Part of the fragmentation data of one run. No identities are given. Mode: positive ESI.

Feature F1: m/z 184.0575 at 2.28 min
"m/e","Relative (%)"
"77.0392","10"
"97.9693","100"
"98.9632","11"
"100.8962","10"
"100.9322","15"
"108.9585","11"
"113.9628","31"
"115.9798","11"
"116.0483","9"
"116.9703","16"
"127.9672","9"
"128.9396","11"
"131.9729","10"
"136.9337","11"

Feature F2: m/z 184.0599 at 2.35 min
"m/e","Relative (%)"
"84.9610","12"
"97.9683","100"
"99.9351","16"
"100.9325","42"
"101.9333","13"
"105.0800","12"
"113.9630","49"
"115.9794","12"
"116.9719","14"
"118.9436","18"
"131.9756","19"
"136.9533","26"
"141.0571","13"
"168.0706","16"

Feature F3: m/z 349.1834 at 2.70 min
"m/e","Relative (%)"
"82.9806","8"
"100.0817","9"
"110.0715","12"
"112.0869","9"
"172.0945","10"
"177.0424","8"
"178.0463","10"
"182.0498","8"
"243.8952","8"
"275.8740","10"
"281.0569","9"
"285.0891","11"
"308.9760","10"
"349.1816","100"

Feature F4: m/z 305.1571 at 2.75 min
"m/e","Relative (%)"
"84.0851","8"
"84.9623","7"
"106.9920","7"
"116.9987","7"
"155.0166","7"
"165.0004","8"
"173.0081","7"
"199.9986","12"
"211.0518","8"
"236.9111","8"
"243.8949","8"
"248.0818","8"
"263.9038","7"
"305.1564","100"

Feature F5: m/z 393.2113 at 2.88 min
"m/e","Relative (%)"
"122.9931","11"
"197.1314","12"
"207.0457","14"
"228.9660","11"
"280.0763","12"
"285.0913","16"
"285.1205","11"
"296.9089","11"
"311.1625","23"
"325.1455","16"
"328.1586","13"
"329.1788","18"
"331.2180","14"
"393.2083","100"

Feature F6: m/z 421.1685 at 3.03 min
"m/e","Relative (%)"
"147.1209","7"
"172.0942","10"
"182.1030","9"
"212.0858","7"
"270.9565","7"
"305.0190","7"
"305.1559","13"
"341.3143","8"
"345.8499","7"
"351.1267","7"
"359.0639","11"
"363.1612","68"
"375.2156","10"
"421.1676","100"

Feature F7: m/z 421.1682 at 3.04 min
"m/e","Relative (%)"
"87.0497","10"
"203.1025","7"
"274.9072","7"
"305.1561","10"
"311.1003","7"
"313.2080","8"
"355.1988","8"
"357.2149","13"
"363.1614","73"
"363.2122","9"
"364.1647","12"
"364.2070","11"
"364.7934","8"
"421.1668","100"

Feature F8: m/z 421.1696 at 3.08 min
"m/e","Relative (%)"
"95.0614","10"
"144.0702","9"
"167.9990","9"
"172.0984","17"
"197.1334","9"
"226.0786","9"
"244.1281","11"
"283.9687","10"
"313.2016","17"
"331.2149","15"
"363.1624","46"
"364.1634","11"
"365.1664","11"
"421.1685","100"

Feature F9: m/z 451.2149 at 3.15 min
"m/e","Relative (%)"
"105.0365","4"
"112.0804","4"
"112.1141","4"
"126.9840","4"
"172.0989","4"
"196.9852","4"
"239.0945","5"
"244.0252","4"
"248.9216","4"
"282.1322","4"
"331.1849","4"
"393.2079","41"
"394.2106","4"
"451.2144","100"

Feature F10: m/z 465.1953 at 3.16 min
"m/e","Relative (%)"
"97.9670","3"
"105.0354","4"
"130.0691","3"
"136.0464","3"
"172.0960","5"
"180.0008","5"
"275.9296","4"
"283.0812","4"
"316.0773","3"
"326.0967","3"
"349.1821","4"
"407.1883","38"
"408.1923","11"
"465.1938","100"

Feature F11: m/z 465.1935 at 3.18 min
"m/e","Relative (%)"
"289.0656","3"
"311.0123","3"
"321.0889","3"
"325.1604","3"
"335.8569","3"
"349.1821","9"
"381.4174","3"
"402.1388","3"
"407.1887","54"
"408.1925","8"
"408.2889","3"
"415.2794","3"
"419.2220","4"
"465.1948","100"

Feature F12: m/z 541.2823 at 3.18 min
"m/e","Relative (%)"
"159.1196","6"
"233.0696","11"
"277.0916","9"
"303.1069","6"
"322.9990","7"
"368.1149","6"
"434.0227","6"
"497.2236","17"
"498.2209","7"
"523.2731","53"
"524.2786","16"
"525.2698","15"
"539.2549","7"
"541.2831","100"

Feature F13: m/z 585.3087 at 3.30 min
"m/e","Relative (%)"
"118.0931","7"
"130.0483","7"
"207.0562","8"
"233.0701","13"
"251.0786","13"
"277.0939","10"
"283.1238","8"
"347.1378","8"
"541.2538","35"
"542.2595","12"
"567.2961","30"
"568.2941","10"
"583.2976","7"
"585.3062","100"

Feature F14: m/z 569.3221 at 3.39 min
"m/e","Relative (%)"
"92.0515","5"
"108.0456","8"
"156.0140","81"
"157.0163","5"
"158.0109","3"
"285.0244","56"
"286.0261","7"
"287.0212","17"
"569.3224","100"

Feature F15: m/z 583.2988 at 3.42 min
"m/e","Relative (%)"
"156.0137","1"
"254.0209","1"
"332.3864","1"
"340.9758","1"
"358.9875","2"
"360.9961","2"
"409.5026","1"
"427.9357","1"
"525.2952","11"
"526.2951","3"
"528.3016","1"
"547.1073","1"
"565.8210","1"
"583.2987","100"

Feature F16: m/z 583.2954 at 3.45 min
"m/e","Relative (%)"
"113.0552","4"
"113.9871","5"
"141.1083","5"
"194.8326","4"
"213.1079","5"
"250.1504","4"
"377.9699","5"
"392.0242","4"
"439.9418","5"
"488.8268","5"
"525.2869","14"
"526.2944","8"
"527.3081","5"
"583.2961","100"

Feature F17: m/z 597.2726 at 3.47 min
"m/e","Relative (%)"
"156.0114","3"
"159.0154","3"
"211.1442","4"
"322.9742","3"
"333.0035","4"
"421.4779","4"
"422.7829","4"
"494.2854","3"
"534.4464","3"
"539.2653","19"
"540.2687","6"
"541.2734","5"
"558.5814","4"
"597.2734","100"

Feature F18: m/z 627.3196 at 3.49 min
"m/e","Relative (%)"
"212.1650","2"
"281.3014","2"
"319.1026","2"
"338.6825","2"
"339.9495","2"
"359.2183","2"
"405.0779","2"
"462.2125","2"
"466.8496","2"
"569.3139","10"
"570.3109","3"
"608.8574","2"
"624.0350","2"
"627.3209","100"

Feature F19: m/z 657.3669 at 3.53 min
"m/e","Relative (%)"
"84.0798","9"
"144.1084","8"
"248.1479","8"
"296.1625","12"
"351.0229","8"
"432.9475","8"
"454.0232","11"
"462.0081","8"
"502.9414","9"
"504.5163","9"
"508.4066","8"
"514.0668","8"
"655.3590","9"
"657.3715","100"

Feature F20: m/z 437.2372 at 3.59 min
"m/e","Relative (%)"
"110.0720","21"
"129.1044","9"
"141.0159","9"
"153.1122","10"
"179.0052","9"
"212.0149","9"
"217.1426","9"
"226.0668","13"
"235.0245","10"
"257.1972","10"
"276.1432","11"
"386.7946","10"
"393.0710","10"
"437.2342","100"

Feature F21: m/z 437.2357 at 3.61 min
"m/e","Relative (%)"
"110.0778","12"
"116.0719","13"
"162.9922","10"
"180.8663","12"
"187.0101","21"
"189.1446","11"
"210.9424","13"
"217.0810","12"
"254.1110","11"
"279.8635","11"
"282.9279","12"
"366.3786","11"
"385.7006","14"
"437.2352","100"

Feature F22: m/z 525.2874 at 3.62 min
"m/e","Relative (%)"
"120.0872","8"
"139.0447","7"
"167.1216","7"
"168.0789","7"
"172.0953","9"
"173.0999","7"
"285.9451","7"
"333.1128","8"
"386.3333","8"
"410.9813","7"
"418.4052","8"
"497.9034","8"
"523.2797","8"
"525.2892","100"

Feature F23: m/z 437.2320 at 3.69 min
"m/e","Relative (%)"
"160.9904","25"
"172.0996","14"
"224.1304","14"
"227.9888","14"
"293.0737","16"
"300.8873","15"
"319.8105","14"
"331.8286","14"
"332.8323","14"
"355.2165","14"
"361.2097","16"
"369.0150","14"
"416.0731","14"
"437.2360","100"

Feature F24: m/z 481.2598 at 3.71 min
"m/e","Relative (%)"
"87.0491","10"
"102.0560","10"
"129.1029","11"
"150.0674","9"
"172.0927","12"
"197.1080","9"
"227.1237","9"
"279.9294","9"
"317.0890","9"
"320.1759","9"
"323.1834","9"
"404.2105","9"
"425.2920","10"
"481.2630","100"

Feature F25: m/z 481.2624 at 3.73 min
"m/e","Relative (%)"
"48.9233","11"
"111.0516","9"
"129.1098","14"
"183.1589","9"
"197.1094","10"
"253.1229","11"
"254.1006","14"
"310.9318","11"
"342.0051","11"
"369.6613","9"
"369.9480","11"
"477.9298","9"
"479.4911","11"
"481.2605","100"

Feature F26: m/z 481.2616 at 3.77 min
"m/e","Relative (%)"
"87.9676","10"
"129.0982","10"
"172.0928","16"
"205.0990","12"
"237.9982","9"
"245.0632","10"
"248.8962","10"
"261.9329","11"
"354.4154","12"
"375.8820","10"
"393.6571","11"
"450.2516","10"
"476.7001","10"
"481.2631","100"

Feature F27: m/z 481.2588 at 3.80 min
"m/e","Relative (%)"
"137.0754","8"
"152.1148","8"
"159.0860","8"
"172.1228","10"
"198.0355","9"
"207.1282","9"
"217.1215","13"
"312.9151","8"
"326.9119","8"
"336.6989","8"
"358.8640","8"
"399.7187","10"
"463.1982","8"
"481.2610","100"

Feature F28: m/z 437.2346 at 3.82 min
"m/e","Relative (%)"
"116.0695","12"
"144.0747","14"
"164.9824","12"
"172.0959","18"
"209.0896","14"
"252.1307","11"
"267.9479","11"
"292.8564","15"
"299.7716","12"
"313.2106","16"
"340.8809","12"
"363.1130","12"
"392.2783","15"
"437.2351","100"

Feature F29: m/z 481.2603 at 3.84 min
"m/e","Relative (%)"
"76.0203","7"
"86.1170","8"
"95.0633","8"
"114.0589","8"
"147.0752","8"
"172.0918","7"
"214.9364","7"
"221.9994","9"
"248.9030","8"
"302.9429","12"
"323.1730","7"
"348.1015","8"
"380.1534","7"
"481.2614","100"

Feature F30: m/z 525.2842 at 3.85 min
"m/e","Relative (%)"
"84.0469","18"
"98.9790","13"
"129.1022","14"
"172.0970","16"
"221.9964","12"
"255.9933","12"
"263.0478","11"
"264.1160","12"
"270.8225","13"
"337.1603","17"
"410.2358","13"
"463.1879","12"
"497.7566","12"
"525.2886","100"

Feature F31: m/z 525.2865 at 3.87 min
"m/e","Relative (%)"
"99.0523","13"
"172.1037","13"
"186.1130","18"
"229.0803","13"
"248.0790","17"
"269.9812","16"
"307.1302","13"
"325.0785","15"
"331.2050","13"
"355.0940","21"
"420.0329","13"
"423.0449","13"
"490.2988","13"
"525.2877","100"

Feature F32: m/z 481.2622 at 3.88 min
"m/e","Relative (%)"
"96.0835","12"
"122.0645","9"
"145.0644","13"
"147.0776","9"
"164.0826","10"
"211.1356","10"
"231.1005","13"
"245.1260","10"
"320.1265","9"
"328.0312","9"
"394.1907","9"
"446.2504","10"
"479.2827","10"
"481.2632","100"

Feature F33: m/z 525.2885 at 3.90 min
"m/e","Relative (%)"
"85.0816","11"
"95.0885","12"
"130.0874","16"
"183.1510","11"
"253.1231","10"
"278.0274","12"
"316.0459","10"
"351.2015","10"
"367.0312","12"
"391.2362","15"
"392.1804","11"
"423.0775","12"
"445.2934","12"
"525.2875","100"

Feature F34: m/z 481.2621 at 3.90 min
"m/e","Relative (%)"
"129.1030","15"
"148.0120","15"
"166.0465","12"
"239.1193","12"
"255.1480","13"
"271.1118","14"
"300.7709","12"
"300.9502","13"
"311.1599","16"
"328.7912","14"
"367.7151","12"
"402.7813","13"
"479.6526","12"
"481.2593","100"

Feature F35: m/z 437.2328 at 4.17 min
"m/e","Relative (%)"
"110.0743","24"
"115.0821","17"
"158.0807","28"
"172.1009","22"
"180.9433","19"
"196.1517","17"
"202.8930","17"
"255.8942","19"
"273.0396","17"
"341.9495","20"
"355.0744","22"
"357.9043","17"
"376.3061","16"
"437.2339","100"

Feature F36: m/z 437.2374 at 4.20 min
"m/e","Relative (%)"
"129.1041","13"
"153.0773","13"
"171.0006","14"
"172.0931","26"
"205.0409","13"
"208.9287","13"
"237.9952","12"
"241.0192","13"
"241.0812","12"
"268.0259","14"
"269.1082","17"
"313.2070","13"
"430.8645","13"
"437.2348","100"

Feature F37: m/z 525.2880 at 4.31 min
"m/e","Relative (%)"
"84.0801","8"
"120.0806","8"
"165.1000","8"
"172.0978","11"
"227.0358","8"
"269.0066","9"
"288.9306","13"
"337.8637","7"
"387.1028","7"
"410.7833","7"
"416.8853","8"
"421.4883","8"
"480.5321","8"
"525.2891","100"

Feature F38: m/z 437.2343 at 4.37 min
"m/e","Relative (%)"
"110.0685","21"
"136.9357","15"
"141.1288","11"
"171.0005","13"
"172.0983","17"
"175.1191","12"
"194.9370","11"
"228.9835","14"
"285.0804","12"
"308.1374","12"
"327.3828","12"
"342.2988","11"
"372.1991","12"
"437.2361","100"

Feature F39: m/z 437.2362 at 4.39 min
"m/e","Relative (%)"
"90.9780","10"
"120.0801","14"
"129.0984","10"
"156.0083","13"
"172.1015","16"
"188.0810","10"
"204.0361","10"
"279.1454","10"
"287.8977","11"
"302.1064","11"
"306.0302","12"
"313.1165","11"
"355.0263","10"
"437.2351","100"

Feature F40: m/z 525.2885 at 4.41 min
"m/e","Relative (%)"
"108.0537","11"
"110.0736","20"
"172.0988","11"
"185.1148","10"
"230.9949","9"
"266.1424","10"
"267.1422","10"
"287.8475","9"
"331.2145","13"
"355.0545","10"
"383.4358","9"
"427.3655","11"
"459.0266","9"
"525.2917","100"

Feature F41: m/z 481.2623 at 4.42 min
"m/e","Relative (%)"
"86.1005","21"
"113.0867","18"
"136.0745","22"
"158.0860","21"
"172.0970","23"
"275.0691","20"
"288.9176","25"
"303.0231","18"
"313.2043","25"
"331.2362","19"
"404.2152","19"
"414.0942","18"
"448.2433","19"
"481.2619","100"

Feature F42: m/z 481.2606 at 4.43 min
"m/e","Relative (%)"
"110.0729","17"
"130.1100","10"
"159.0887","11"
"172.0959","14"
"184.9443","11"
"243.0948","10"
"282.0223","13"
"292.0952","15"
"315.3253","11"
"325.1501","10"
"348.9922","11"
"373.0594","12"
"445.7969","10"
"481.2603","100"

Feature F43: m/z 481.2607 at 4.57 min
"m/e","Relative (%)"
"86.8620","13"
"114.9629","11"
"139.0891","10"
"187.9571","9"
"291.1651","11"
"295.1061","9"
"314.9795","11"
"318.1271","10"
"331.0984","9"
"355.0750","9"
"376.2489","10"
"394.9881","9"
"444.2285","9"
"481.2608","100"

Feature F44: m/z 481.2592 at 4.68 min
"m/e","Relative (%)"
"80.9470","9"
"84.0835","8"
"96.8742","9"
"110.0713","8"
"172.0991","14"
"242.1069","8"
"274.8543","11"
"287.8638","9"
"297.9230","8"
"313.2037","10"
"343.0315","8"
"379.6920","8"
"380.8937","8"
"481.2620","100"

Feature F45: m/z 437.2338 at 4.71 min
"m/e","Relative (%)"
"110.0733","16"
"172.1029","24"
"199.8550","11"
"203.9761","12"
"217.1213","11"
"294.1638","12"
"301.9988","11"
"303.1156","11"
"309.0834","12"
"316.0381","11"
"317.0580","11"
"334.0958","15"
"421.2142","12"
"437.2352","100"

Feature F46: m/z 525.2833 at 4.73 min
"m/e","Relative (%)"
"84.0485","10"
"127.0353","8"
"139.0887","9"
"267.1703","8"
"268.7745","8"
"292.0332","11"
"316.1685","9"
"366.8452","9"
"400.9550","10"
"436.0327","8"
"438.0190","11"
"500.8864","9"
"506.9461","9"
"525.2836","100"

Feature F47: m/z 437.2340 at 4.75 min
"m/e","Relative (%)"
"87.0398","9"
"100.0497","10"
"106.0523","11"
"110.0702","9"
"129.1051","15"
"130.0880","9"
"176.8622","10"
"195.0620","9"
"240.1220","8"
"247.0745","8"
"301.0773","8"
"353.1706","9"
"435.1650","9"
"437.2331","100"

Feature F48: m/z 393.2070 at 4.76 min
"m/e","Relative (%)"
"135.9606","17"
"154.9472","17"
"161.0082","16"
"198.9709","19"
"214.1215","19"
"243.0851","19"
"243.1192","21"
"259.1416","17"
"285.0852","18"
"311.1688","19"
"334.9576","17"
"343.0385","18"
"353.1681","17"
"393.2086","100"

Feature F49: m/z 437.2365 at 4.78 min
"m/e","Relative (%)"
"84.0431","11"
"133.0879","12"
"156.0751","11"
"172.0987","22"
"183.1534","15"
"199.9647","11"
"223.1022","13"
"257.1150","12"
"279.7797","11"
"313.0136","11"
"319.0208","11"
"322.2242","10"
"393.1448","15"
"437.2335","100"

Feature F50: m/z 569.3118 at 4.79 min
"m/e","Relative (%)"
"116.0416","13"
"136.0728","12"
"165.0947","11"
"180.0754","11"
"288.9304","13"
"298.1081","12"
"328.0270","11"
"349.9355","11"
"366.3777","12"
"385.4694","12"
"434.2173","11"
"502.2629","15"
"550.1238","12"
"569.3101","100"

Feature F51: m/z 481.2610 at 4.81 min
"m/e","Relative (%)"
"129.0554","10"
"131.0708","10"
"141.0203","11"
"150.0283","10"
"172.0950","31"
"186.9227","10"
"197.0982","12"
"202.1124","11"
"212.0896","13"
"332.1659","11"
"335.8314","11"
"388.1161","10"
"461.1104","11"
"481.2627","100"

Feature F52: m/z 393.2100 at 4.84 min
"m/e","Relative (%)"
"84.9587","16"
"86.1003","19"
"129.1031","21"
"138.0688","17"
"231.0549","16"
"243.0543","16"
"260.1316","20"
"288.0089","18"
"298.0363","22"
"310.3117","17"
"311.1689","21"
"326.9912","19"
"347.1953","25"
"393.2112","100"

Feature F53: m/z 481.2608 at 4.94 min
"m/e","Relative (%)"
"84.0814","8"
"95.0864","9"
"138.0943","8"
"175.0902","9"
"226.0542","8"
"282.0419","9"
"290.0295","8"
"312.1490","8"
"313.2000","8"
"325.7126","8"
"394.1505","8"
"431.2441","7"
"438.1588","9"
"481.2616","100"

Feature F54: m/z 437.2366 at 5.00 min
"m/e","Relative (%)"
"48.0664","13"
"85.0740","13"
"86.0965","16"
"130.0905","16"
"139.0443","16"
"142.0915","14"
"143.0195","13"
"177.0525","12"
"197.1255","13"
"339.2677","13"
"346.9594","13"
"347.1297","13"
"425.1315","13"
"437.2368","100"

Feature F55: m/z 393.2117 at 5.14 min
"m/e","Relative (%)"
"81.0705","14"
"112.0405","14"
"112.9914","16"
"119.0026","14"
"159.0982","14"
"162.0518","13"
"178.9145","13"
"207.1284","13"
"207.1513","14"
"273.0351","16"
"286.9339","14"
"313.0316","13"
"327.1651","18"
"393.2106","100"

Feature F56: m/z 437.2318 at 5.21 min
"m/e","Relative (%)"
"100.9862","7"
"112.0801","8"
"130.0484","7"
"143.0598","7"
"158.0779","12"
"173.1254","7"
"185.0167","7"
"239.0878","12"
"275.1155","8"
"281.1441","7"
"322.2842","7"
"333.8774","7"
"361.9238","7"
"437.2363","100"

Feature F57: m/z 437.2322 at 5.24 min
"m/e","Relative (%)"
"129.0664","11"
"141.9586","10"
"143.0692","10"
"165.0842","11"
"167.9931","19"
"172.0974","13"
"199.7648","10"
"221.1050","14"
"236.9188","12"
"273.0900","11"
"308.9082","11"
"313.2134","10"
"324.2462","10"
"437.2354","100"

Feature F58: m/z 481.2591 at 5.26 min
"m/e","Relative (%)"
"102.0558","9"
"110.0920","10"
"158.0854","9"
"191.1174","9"
"196.0374","11"
"231.1028","9"
"237.0422","9"
"248.1659","10"
"285.1312","9"
"313.2035","14"
"321.1756","9"
"350.3777","9"
"360.0922","11"
"481.2622","100"

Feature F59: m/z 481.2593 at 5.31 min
"m/e","Relative (%)"
"87.0454","8"
"140.0659","7"
"154.0800","9"
"158.0816","8"
"172.0964","12"
"179.0048","7"
"188.0932","7"
"240.0807","8"
"266.9987","8"
"339.3413","8"
"339.3926","9"
"352.1853","7"
"392.7510","7"
"481.2614","100"

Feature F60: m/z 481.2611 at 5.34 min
"m/e","Relative (%)"
"129.0988","22"
"147.9248","12"
"155.0958","11"
"248.9467","10"
"285.0478","10"
"310.1331","11"
"334.8560","10"
"346.1235","10"
"362.9995","10"
"399.9972","10"
"405.1541","11"
"415.0810","10"
"439.7690","12"
"481.2618","100"

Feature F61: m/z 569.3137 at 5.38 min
"m/e","Relative (%)"
"97.9907","11"
"144.1058","14"
"186.1210","13"
"188.9339","12"
"192.9082","12"
"207.9846","12"
"276.1675","11"
"278.0901","14"
"324.1327","15"
"338.0500","11"
"342.2036","11"
"350.1404","11"
"437.9993","12"
"569.3140","100"

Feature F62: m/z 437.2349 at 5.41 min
"m/e","Relative (%)"
"98.9850","12"
"110.0735","10"
"129.0398","9"
"157.0255","10"
"191.0768","10"
"192.9857","9"
"196.8572","9"
"248.0289","10"
"254.1014","10"
"344.8825","11"
"352.0440","10"
"366.0171","9"
"369.0696","9"
"437.2351","100"

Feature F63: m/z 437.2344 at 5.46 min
"m/e","Relative (%)"
"84.9589","10"
"130.0898","10"
"155.9863","11"
"172.0971","22"
"208.9955","11"
"227.1293","10"
"277.1040","10"
"289.1815","13"
"349.6542","11"
"370.1250","12"
"385.0221","10"
"402.6865","10"
"411.2196","10"
"437.2357","100"

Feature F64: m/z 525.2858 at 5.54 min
"m/e","Relative (%)"
"116.9903","11"
"135.0122","9"
"202.1100","9"
"250.1560","10"
"285.9585","9"
"294.1544","11"
"302.2173","9"
"307.0692","16"
"311.1040","9"
"322.9031","10"
"363.0833","11"
"398.4729","9"
"459.1313","9"
"525.2893","100"

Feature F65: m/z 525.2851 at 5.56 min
"m/e","Relative (%)"
"172.1022","13"
"185.0953","8"
"186.1108","9"
"222.0048","8"
"255.0649","8"
"267.1250","8"
"285.1380","8"
"303.1536","8"
"332.0352","9"
"340.9026","9"
"381.1104","8"
"392.9081","8"
"447.1945","9"
"525.2847","100"

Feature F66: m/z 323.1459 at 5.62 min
"m/e","Relative (%)"
"84.9092","11"
"96.0873","12"
"110.9699","10"
"213.0885","11"
"215.0992","16"
"221.1086","13"
"251.1224","18"
"253.0945","10"
"271.8571","11"
"280.9182","13"
"296.9803","10"
"299.0907","12"
"303.1322","11"
"323.1458","100"

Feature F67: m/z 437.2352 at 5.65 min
"m/e","Relative (%)"
"86.0597","10"
"113.0653","13"
"158.0799","9"
"172.0964","13"
"179.0100","10"
"232.1014","10"
"247.1620","10"
"295.2253","9"
"302.9497","9"
"309.1151","10"
"313.8159","15"
"317.9495","10"
"433.7369","10"
"437.2339","100"

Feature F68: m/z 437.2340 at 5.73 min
"m/e","Relative (%)"
"107.0844","10"
"129.1094","9"
"136.0717","13"
"161.9932","9"
"163.0779","11"
"167.0131","9"
"211.0658","9"
"257.1063","10"
"301.0942","9"
"312.0117","10"
"348.9021","10"
"355.9474","11"
"435.2184","16"
"437.2339","100"

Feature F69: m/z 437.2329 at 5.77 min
"m/e","Relative (%)"
"98.0613","12"
"101.9493","11"
"136.9309","14"
"156.9926","11"
"158.0804","13"
"173.1071","11"
"181.9767","11"
"210.1224","12"
"212.0874","14"
"277.1786","11"
"309.2264","11"
"352.9608","12"
"353.9998","11"
"437.2351","100"

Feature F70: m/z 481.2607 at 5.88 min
"m/e","Relative (%)"
"87.0434","7"
"172.0967","31"
"173.1007","11"
"177.0657","7"
"179.9954","8"
"207.0364","8"
"213.1154","8"
"254.1001","24"
"311.0946","8"
"317.1628","8"
"331.9699","8"
"336.6876","7"
"423.0069","7"
"481.2587","100"

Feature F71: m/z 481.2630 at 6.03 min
"m/e","Relative (%)"
"128.9538","8"
"172.0971","23"
"196.0127","8"
"207.8899","10"
"220.9341","9"
"239.1098","9"
"250.1147","9"
"253.1449","9"
"254.0991","14"
"301.1223","9"
"329.1632","9"
"339.0301","9"
"397.4647","12"
"481.2599","100"

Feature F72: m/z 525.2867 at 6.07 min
"m/e","Relative (%)"
"110.9740","9"
"185.1035","6"
"193.0571","6"
"202.9752","6"
"229.9984","6"
"249.1096","15"
"250.9389","6"
"256.0597","7"
"298.0360","5"
"301.1374","7"
"313.9039","6"
"323.0871","7"
"351.1436","6"
"525.2847","100"

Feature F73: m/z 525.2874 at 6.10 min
"m/e","Relative (%)"
"148.0600","9"
"186.1216","9"
"201.0087","9"
"208.8681","9"
"235.7646","10"
"247.0042","9"
"275.9225","9"
"276.9736","9"
"306.9934","9"
"387.9120","9"
"422.5000","9"
"461.0286","10"
"507.4970","9"
"525.2850","100"

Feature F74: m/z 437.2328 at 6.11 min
"m/e","Relative (%)"
"123.1117","10"
"130.0856","23"
"153.0747","10"
"212.0955","10"
"271.1261","9"
"295.0098","10"
"321.0117","10"
"340.0148","10"
"345.1436","13"
"353.1029","10"
"353.1349","9"
"389.2364","10"
"394.0553","10"
"437.2345","100"

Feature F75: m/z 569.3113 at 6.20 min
"m/e","Relative (%)"
"164.0517","11"
"172.1053","11"
"233.1564","11"
"286.9672","11"
"306.9485","11"
"319.0988","11"
"336.1665","12"
"383.9994","14"
"483.0185","11"
"493.0791","13"
"506.7634","11"
"506.9424","15"
"567.2709","13"
"569.3148","100"

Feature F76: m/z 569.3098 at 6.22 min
"m/e","Relative (%)"
"172.0992","17"
"194.9897","8"
"254.0944","8"
"260.0799","9"
"284.1555","9"
"315.9851","8"
"319.8662","8"
"325.0608","8"
"337.1000","21"
"338.1081","10"
"362.2496","10"
"363.0975","9"
"511.1446","8"
"569.3118","100"

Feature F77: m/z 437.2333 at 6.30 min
"m/e","Relative (%)"
"95.0844","9"
"130.0849","11"
"148.1206","9"
"155.8567","10"
"197.1330","12"
"198.9232","9"
"198.9849","10"
"211.0970","13"
"212.0873","10"
"261.9491","9"
"306.0124","10"
"319.2374","10"
"400.1997","13"
"437.2331","100"

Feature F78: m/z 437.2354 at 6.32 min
"m/e","Relative (%)"
"83.0473","8"
"124.9913","8"
"130.0867","10"
"140.9940","8"
"159.9729","7"
"186.0537","8"
"212.1472","8"
"218.9291","11"
"247.1304","7"
"265.1305","9"
"318.9492","7"
"321.1612","9"
"379.7686","7"
"437.2333","100"

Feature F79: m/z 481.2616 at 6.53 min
"m/e","Relative (%)"
"87.0453","6"
"133.0870","6"
"154.0872","6"
"172.0986","20"
"186.1162","6"
"207.0156","7"
"249.1094","11"
"250.1225","7"
"254.1036","8"
"268.0321","6"
"268.1216","7"
"417.2782","7"
"461.1269","6"
"481.2604","100"

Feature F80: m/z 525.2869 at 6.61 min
"m/e","Relative (%)"
"73.9032","9"
"95.0901","9"
"110.9717","9"
"120.9837","14"
"172.0977","12"
"174.1075","9"
"181.0179","9"
"233.0726","9"
"255.0958","9"
"291.1878","9"
"308.0215","9"
"395.2949","9"
"411.2535","9"
"525.2883","100"

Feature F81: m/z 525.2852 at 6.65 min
"m/e","Relative (%)"
"140.0678","8"
"158.0912","11"
"172.0969","8"
"195.0753","7"
"203.9784","7"
"360.2463","7"
"363.3505","8"
"376.0893","7"
"386.8080","8"
"408.2033","7"
"411.1080","7"
"447.1348","7"
"481.1638","9"
"525.2885","100"

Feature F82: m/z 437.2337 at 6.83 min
"m/e","Relative (%)"
"97.9902","7"
"159.0989","7"
"172.0935","11"
"212.0898","7"
"253.0618","7"
"253.8656","8"
"260.0631","7"
"285.1306","7"
"292.1074","7"
"324.2422","7"
"335.0074","7"
"351.1513","7"
"352.1577","7"
"437.2328","100"

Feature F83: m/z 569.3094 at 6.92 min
"m/e","Relative (%)"
"172.0992","14"
"226.8917","10"
"228.0669","13"
"239.0696","11"
"258.1408","10"
"311.1662","10"
"311.1978","10"
"312.3315","12"
"335.2048","12"
"348.0340","12"
"357.2088","10"
"365.1434","11"
"478.1072","12"
"569.3123","100"

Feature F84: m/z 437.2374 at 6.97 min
"m/e","Relative (%)"
"99.1096","8"
"101.0605","10"
"110.0735","8"
"172.0979","23"
"212.0928","11"
"214.2521","9"
"232.0533","9"
"277.1762","15"
"296.1008","11"
"385.1071","8"
"391.8892","8"
"401.2549","8"
"421.2682","8"
"437.2360","100"

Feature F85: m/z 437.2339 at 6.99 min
"m/e","Relative (%)"
"107.0847","8"
"118.0678","8"
"174.9881","8"
"182.1169","8"
"199.0387","9"
"209.0987","10"
"219.0624","9"
"312.0058","9"
"367.2162","9"
"371.2088","10"
"389.3437","10"
"435.2130","9"
"435.3042","9"
"437.2345","100"

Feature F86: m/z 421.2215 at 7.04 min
"m/e","Relative (%)"
"110.0861","9"
"147.0439","9"
"156.9085","9"
"186.1110","8"
"193.0631","8"
"204.1357","8"
"221.0469","8"
"283.0817","9"
"331.2072","9"
"342.2629","8"
"373.2516","9"
"419.2716","11"
"419.3775","9"
"421.2202","100"

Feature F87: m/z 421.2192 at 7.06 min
"m/e","Relative (%)"
"91.0519","7"
"95.0936","10"
"111.0831","10"
"142.9794","7"
"158.9618","11"
"240.9208","7"
"242.1504","7"
"265.0568","7"
"267.1361","7"
"341.2080","11"
"349.2050","8"
"355.2062","7"
"419.2692","7"
"421.2199","100"

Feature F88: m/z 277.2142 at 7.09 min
"m/e","Relative (%)"
"86.9731","8"
"101.8894","8"
"107.0928","8"
"119.0893","16"
"121.0268","8"
"149.0230","100"
"150.0235","8"
"163.0274","9"
"175.1535","9"
"187.1267","9"
"232.0500","8"
"233.1536","11"
"233.1900","9"
"255.1541","9"

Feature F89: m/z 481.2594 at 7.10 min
"m/e","Relative (%)"
"119.0914","9"
"130.0827","7"
"164.9349","7"
"172.0931","11"
"176.0491","9"
"211.0373","8"
"248.0975","7"
"272.1488","7"
"287.9920","7"
"319.2802","8"
"344.2346","8"
"373.0974","7"
"437.2424","9"
"481.2608","100"

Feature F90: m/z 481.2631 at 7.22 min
"m/e","Relative (%)"
"121.0322","9"
"172.0935","10"
"175.1168","7"
"204.1185","7"
"210.9104","9"
"244.1528","8"
"270.1687","7"
"300.1335","7"
"301.1409","10"
"313.8622","7"
"332.9638","7"
"357.1984","8"
"425.8090","8"
"481.2621","100"

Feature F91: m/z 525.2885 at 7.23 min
"m/e","Relative (%)"
"196.8850","5"
"219.8278","5"
"230.1043","5"
"240.0885","5"
"250.1112","5"
"273.1304","6"
"301.1396","21"
"351.2648","5"
"387.1852","6"
"459.8825","6"
"477.8259","7"
"479.1825","5"
"483.1941","6"
"525.2887","100"

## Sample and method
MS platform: maXis
Run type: blank
Study: Cave Bacteria Metabolic Profiling
Accession: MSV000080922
